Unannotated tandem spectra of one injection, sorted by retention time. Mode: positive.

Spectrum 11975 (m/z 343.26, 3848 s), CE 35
307.2816 (4), 325.2438 (100), 334.7485 (4)

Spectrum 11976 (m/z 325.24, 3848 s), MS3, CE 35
119.0018 (9), 132.7347 (10), 169.0255 (11), 185.2739 (15), 197.2213 (13), 225.3134 (28), 228.8356 (8), 247.2987 (45), 297.3460 (15), 307.2681 (100)

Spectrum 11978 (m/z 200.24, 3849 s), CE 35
70.9297 (100), 85.0074 (72), 110.9056 (9), 113.9398 (3), 125.9630 (9), 127.0282 (8), 129.0064 (4), 152.1355 (4), 158.9963 (47), 182.0998 (68)

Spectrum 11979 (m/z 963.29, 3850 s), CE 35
266.1705 (14), 441.3593 (23), 549.9858 (52), 706.4442 (62), 865.8950 (19), 899.9761 (100), 905.8135 (55), 921.6930 (18)

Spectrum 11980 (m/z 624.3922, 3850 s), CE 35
348.2725 (2), 445.6871 (3), 475.3805 (5), 565.7896 (2), 570.3058 (8), 587.8930 (5), 588.5333 (14), 606.3737 (100), 607.3928 (3)

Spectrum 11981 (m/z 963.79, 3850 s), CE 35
541.4188 (12), 633.4892 (14), 731.5523 (23), 891.7757 (12), 900.4600 (100), 919.4766 (24), 921.4038 (19), 922.6525 (19), 934.0486 (26), 934.8256 (13)

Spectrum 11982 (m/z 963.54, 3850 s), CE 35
489.3925 (47), 533.3353 (33), 846.4599 (84), 859.6630 (85), 869.4827 (34), 900.7088 (36), 919.8067 (76), 921.1894 (42), 933.8608 (95), 934.6292 (100)

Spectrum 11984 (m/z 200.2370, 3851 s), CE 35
70.9028 (100), 81.0212 (2), 82.9243 (5), 84.8687 (53), 98.9963 (4), 136.0101 (8), 152.0820 (7), 159.0194 (5), 182.0756 (17)

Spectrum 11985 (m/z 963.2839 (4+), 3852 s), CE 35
1891.6926 (22), 1922.5750 (18), 1929.6823 (40), 1939.4821 (25), 1973.8904 (18), 1980.7703 (36), 1985.3563 (21), 1986.3451 (21), 1990.0027 (23), 1994.4130 (100)

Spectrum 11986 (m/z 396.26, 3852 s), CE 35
200.0747 (5), 261.2246 (9), 296.3045 (11), 336.2000 (5), 337.2567 (17), 338.0959 (7), 373.2751 (5), 378.3243 (100), 384.3506 (42), 390.1681 (10)

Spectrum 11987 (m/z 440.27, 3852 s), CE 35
169.0282 (44), 189.0841 (28), 254.7941 (44), 380.4120 (27), 387.0031 (43), 391.2557 (71), 403.9899 (28), 421.4121 (49), 422.3053 (100), 423.3042 (78)

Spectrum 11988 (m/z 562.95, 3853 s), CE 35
212.0695 (44), 254.9759 (48), 332.1772 (45), 348.7553 (43), 491.0606 (80), 508.6621 (48), 516.8694 (56), 525.9572 (66), 545.3832 (100), 554.8253 (43)

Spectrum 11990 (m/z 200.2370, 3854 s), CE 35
70.9478 (100), 82.9621 (5), 84.9680 (75), 92.0834 (7), 110.1132 (7), 135.9342 (5), 144.1315 (5), 154.0043 (12), 158.8318 (7), 182.1995 (31)

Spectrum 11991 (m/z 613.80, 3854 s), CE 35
227.0654 (48), 367.0673 (54), 446.7026 (100), 467.0571 (65), 499.6693 (57), 525.4219 (64), 552.0061 (48), 567.1285 (87), 596.1651 (59), 604.0761 (43)

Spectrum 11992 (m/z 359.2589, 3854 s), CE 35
249.2036 (17), 271.3158 (16), 307.3292 (22), 310.9903 (19), 313.8947 (20), 325.2189 (52), 341.4143 (29), 342.3267 (100), 343.1304 (56), 346.2789 (19)

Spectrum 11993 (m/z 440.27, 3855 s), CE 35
198.0038 (42), 213.0108 (36), 271.2827 (44), 341.3839 (33), 387.0399 (63), 394.3121 (55), 398.6803 (36), 404.9145 (93), 422.1073 (100), 423.5041 (43)

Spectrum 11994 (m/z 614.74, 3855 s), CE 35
434.2758 (59), 447.0770 (55), 458.5236 (20), 525.1132 (21), 533.1439 (18), 554.9184 (21), 573.6830 (100), 578.0803 (43), 578.7234 (22), 600.5741 (32)

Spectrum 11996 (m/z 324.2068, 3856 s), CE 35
212.0897 (3), 268.1614 (100)

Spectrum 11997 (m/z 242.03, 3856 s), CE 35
121.1540 (4), 142.8750 (6), 149.0283 (4), 195.7760 (7), 197.9762 (4), 199.1660 (6), 200.8176 (100), 214.2569 (21), 224.2332 (37), 233.8729 (15)

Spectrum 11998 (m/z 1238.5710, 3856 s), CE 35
579.4713 (15), 931.4832 (100), 1107.4749 (24), 1152.1385 (15), 1194.5398 (5), 1220.8235 (15)

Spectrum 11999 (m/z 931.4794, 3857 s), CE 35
462.5403 (19), 606.5875 (22), 624.4931 (100), 680.4229 (8), 737.2657 (6), 803.8386 (15)

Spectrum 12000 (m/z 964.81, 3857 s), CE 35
708.2637 (54), 742.4566 (26), 743.6667 (54), 852.2105 (45), 898.5270 (54), 902.6898 (66), 920.6318 (100), 921.4890 (58), 930.7510 (36), 934.9122 (91)

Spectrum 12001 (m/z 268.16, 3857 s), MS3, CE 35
212.0686 (100), 252.2474 (8)

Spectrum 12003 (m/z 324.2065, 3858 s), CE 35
212.1190 (4), 268.1515 (100)

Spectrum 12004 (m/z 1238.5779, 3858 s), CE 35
391.3551 (24), 533.0777 (28), 579.0785 (17), 606.4156 (36), 615.1289 (17), 624.3688 (66), 931.6445 (100), 974.8896 (16), 1086.7732 (20), 1220.8423 (28)

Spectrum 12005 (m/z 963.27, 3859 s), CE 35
616.4727 (18), 628.6241 (10), 744.5615 (19), 752.5447 (12), 774.9810 (8), 872.3033 (30), 898.4116 (12), 900.3225 (43), 919.1575 (9), 933.9680 (100)

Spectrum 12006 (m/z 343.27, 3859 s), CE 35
297.3698 (2), 301.9599 (2), 307.1507 (5), 325.2503 (100)

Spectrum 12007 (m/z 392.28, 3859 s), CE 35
149.0566 (63), 149.9835 (44), 166.8841 (35), 260.7868 (36), 261.7678 (41), 278.7355 (31), 279.9327 (100), 343.1971 (53), 370.9980 (48), 374.2693 (71)

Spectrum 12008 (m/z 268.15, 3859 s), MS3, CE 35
212.0360 (100), 252.2595 (7)

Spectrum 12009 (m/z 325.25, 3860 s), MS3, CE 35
123.2005 (7), 130.6606 (9), 165.0837 (7), 171.1077 (7), 182.9941 (7), 184.9291 (8), 225.2503 (14), 247.2500 (21), 297.3532 (12), 307.2974 (100)

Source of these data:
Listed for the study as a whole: food metagenome, blank sample
MS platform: LTQ-FT (Thermo Fisher Scientific)
Run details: organism: food metagenome; food: Yogurt
Project: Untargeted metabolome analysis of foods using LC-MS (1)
